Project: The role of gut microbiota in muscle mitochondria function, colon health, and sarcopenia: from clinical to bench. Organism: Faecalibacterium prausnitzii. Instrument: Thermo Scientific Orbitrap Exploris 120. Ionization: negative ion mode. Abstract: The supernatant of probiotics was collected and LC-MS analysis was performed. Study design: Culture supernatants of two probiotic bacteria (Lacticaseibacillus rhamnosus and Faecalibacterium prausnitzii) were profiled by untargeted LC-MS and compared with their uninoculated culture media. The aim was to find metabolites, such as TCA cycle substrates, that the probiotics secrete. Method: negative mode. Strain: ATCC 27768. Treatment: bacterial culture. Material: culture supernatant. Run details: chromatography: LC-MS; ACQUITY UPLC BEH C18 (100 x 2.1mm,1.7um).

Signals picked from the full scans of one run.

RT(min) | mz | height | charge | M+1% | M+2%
4.92 | 265.1 | 2.7e5 | - | - | -
4.92 | 467.0 | 1.7e5 | - | - | -
4.94 | 194.9 | 5.4e5 | - | - | -
4.94 | 176.9 | 4.4e5 | - | - | -
4.94 | 216.9 | 2.3e5 | - | - | -
4.95 | 295.0 | 2.8e5 | - | - | -
4.97 | 283.3 | 2.3e5 | 1 | 22 | -
4.97 | 489.0 | 1.7e5 | - | - | -
4.97 | 314.9 | 1.5e5 | - | - | -
5.00 | 161.0 | 7.5e5 | - | - | -
5.00 | 384.2 | 2.5e5 | - | - | -
5.01 | 482.2 | 1.6e5 | - | - | -
5.07 | 90.0 | 3.2e5 | - | - | -
5.07 | 112.0 | 2.7e5 | - | - | -
5.08 | 295.0 | 1.5e6 | - | - | -
5.10 | 373.0 | 3.4e5 | - | - | -
5.14 | 176.1 | 2.6e5 | - | - | -
5.15 | 161.0 | 7.1e5 | - | - | -
5.15 | 215.1 | 1.7e5 | - | - | -
5.15 | 337.0 | 1.4e5 | - | - | -
5.16 | 124.0 | 6.0e5 | - | - | -
5.18 | 283.3 | 2.1e5 | - | - | -
5.18 | 296.0 | 1.7e5 | - | - | -
5.19 | 291.1 | 2.8e5 | - | - | -
5.19 | 254.9 | 2.3e5 | - | - | -
5.19 | 330.9 | 1.3e5 | - | - | -
5.19 | 247.0 | 1.3e5 | 1 | 16 | -
5.20 | 190.0 | 2.8e6 | - | - | -
5.20 | 252.9 | 6.0e5 | 1 | 11 | -
5.20 | 312.9 | 3.3e5 | 1 | 16 | -
5.22 | 295.0 | 2.3e6 | - | - | -
5.22 | 373.0 | 7.8e5 | 1 | 16 | 7
5.22 | 294.0 | 6.4e5 | - | - | -
5.22 | 172.0 | 3.7e5 | - | - | -
5.22 | 372.0 | 2.2e5 | - | - | -
5.23 | 174.9 | 1.8e6 | 1 | 19 | -
5.23 | 291.1 | 2.5e5 | - | - | -
5.23 | 171.0 | 2.3e5 | - | - | -
5.23 | 198.9 | 1.6e5 | - | - | -
5.24 | 234.9 | 1.0e6 | 1 | 12 | -
5.24 | 309.2 | 1.9e5 | 1 | 23 | -
5.26 | 159.0 | 1.7e5 | - | - | -
5.28 | 173.1 | 5.4e5 | 1 | 8 | -
5.28 | 237.0 | 2.0e5 | - | - | -
5.28 | 315.0 | 1.8e5 | - | - | -
5.32 | 293.2 | 2.2e5 | - | - | -
5.32 | 281.0 | 1.3e5 | - | - | -
5.34 | 315.0 | 1.7e5 | - | - | -
5.39 | 197.0 | 1.6e5 | - | - | -
5.40 | 155.0 | 4.0e5 | - | - | -
5.40 | 336.9 | 2.8e5 | - | - | -
5.40 | 232.9 | 1.3e5 | - | - | -
5.46 | 106.0 | 1.4e5 | - | - | -
5.60 | 283.3 | 1.8e5 | - | - | -
5.64 | 283.3 | 1.9e5 | - | - | -
5.77 | 151.0 | 1.7e5 | - | - | -
5.89 | 283.3 | 2.1e5 | - | - | -
5.96 | 179.1 | 2.2e5 | - | - | -
